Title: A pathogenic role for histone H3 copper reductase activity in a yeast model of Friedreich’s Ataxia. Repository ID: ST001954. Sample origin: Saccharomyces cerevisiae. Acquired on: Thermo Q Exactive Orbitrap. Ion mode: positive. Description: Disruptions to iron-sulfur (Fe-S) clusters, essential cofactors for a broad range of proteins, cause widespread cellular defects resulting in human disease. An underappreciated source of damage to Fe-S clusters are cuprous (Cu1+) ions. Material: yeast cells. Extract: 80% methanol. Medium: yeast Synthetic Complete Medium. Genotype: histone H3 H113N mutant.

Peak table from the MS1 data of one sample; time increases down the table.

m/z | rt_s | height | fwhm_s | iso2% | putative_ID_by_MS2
147.0656 | 714 | 8.9e6 | 21 | - |
147.1334 | 714 | 8.8e6 | 21 | - |
147.1277 | 714 | 2.0e6 | 21 | - |
175.1075 | 732 | 4.4e6 | 23 | - |
175.1023 | 732 | 1.9e6 | 23 | - |
175.1114 | 735 | 1.1e7 | 20 | - |
175.0928 | 735 | 1.1e7 | 20 | - |
116.0709 | 735 | 3.2e6 | 35 | - | C5H10NO2+
175.1399 | 735 | 2.2e6 | 20 | - |
175.1190 | 738 | 1.4e9 | 23 | - |
349.2306 | 738 | 6.9e7 | 17 | 1 | C12H29N8O4+
176.1165 | 738 | 2.0e7 | 23 | 2 |
219.1088 | 738 | 1.9e7 | 17 | - | C7H15N4O4+
523.3424 | 738 | 1.8e7 | 14 | 3 |
697.4541 | 738 | 7.4e6 | 14 | 5 |
158.0925 | 738 | 3.7e6 | 27 | - | C6H12N3O2+
871.5659 | 738 | 3.0e6 | 17 | 9 |
130.0977 | 738 | 2.6e6 | 23 | - |
70.0653 | 738 | 2.4e6 | 17 | - |
175.1440 | 740 | 9.2e6 | 23 | - |
175.1091 | 740 | 5.2e6 | 23 | - |
175.0998 | 740 | 1.7e6 | 23 | - |
175.1360 | 740 | 1.7e6 | 30 | - |
175.1156 | 743 | 2.9e7 | 26 | - |
175.1132 | 743 | 2.2e7 | 20 | - |
175.1811 | 743 | 8.1e6 | 20 | - |
175.0554 | 743 | 4.5e6 | 18 | - |
175.0954 | 746 | 5.7e6 | 18 | - |
386.2067 | 749 | 5.6e6 | 45 | 4 |
212.0951 | 768 | 2.7e7 | 198 | 4 | C7H18NO4S+
308.0910 | 783 | 2.2e6 | 143 | 1 |
156.0769 | 793 | 5.1e6 | 144 | - |
94.9301 | 957 | 2.1e7 | 12 | - |
160.9014 | 957 | 7.0e6 | 18 | 14 |
176.8723 | 960 | 1.5e6 | 32 | - |
176.8754 | 963 | 1.0e8 | 28 | 23 |
94.9301 | 963 | 3.0e7 | 28 | - |
276.8316 | 963 | 1.9e7 | 28 | 28 |
376.7878 | 963 | 1.4e7 | 25 | 36 |
314.7873 | 963 | 1.1e7 | 28 | 36 |
338.8320 | 963 | 1.1e7 | 28 | 28 |
232.8419 | 963 | 1.0e7 | 28 | 27 |
638.7009 | 963 | 8.4e6 | 25 | 52 |
438.7883 | 963 | 8.1e6 | 25 | 34 |
476.7442 | 963 | 7.8e6 | 25 | 42 |
538.7447 | 963 | 6.4e6 | 25 | 42 |
96.9282 | 963 | 5.0e6 | 32 | - |
676.6567 | 963 | 3.8e6 | 22 | 61 |
414.7439 | 963 | 3.7e6 | 25 | 41 |
738.6570 | 963 | 3.4e6 | 25 | 60 |
576.7005 | 963 | 3.1e6 | 25 | 51 |
238.8757 | 963 | 2.5e6 | 28 | 22 |
838.6135 | 963 | 2.3e6 | 22 | 68 |
776.6129 | 963 | 2.2e6 | 22 | 74 |
370.7539 | 963 | 1.9e6 | 25 | - |
79.9904 | 963 | 1.8e6 | 25 | - |
876.5694 | 963 | 1.7e6 | 22 | 81 |
138.9195 | 966 | 6.7e6 | 32 | 16 |
180.8715 | 966 | 1.6e6 | 28 | - |
250.0510 | 989 | 2.9e6 | 89 | 7 | C7H17KNO4S+
276.1958 | 1373 | 1.7e6 | 16 | - | C17H26NO2+
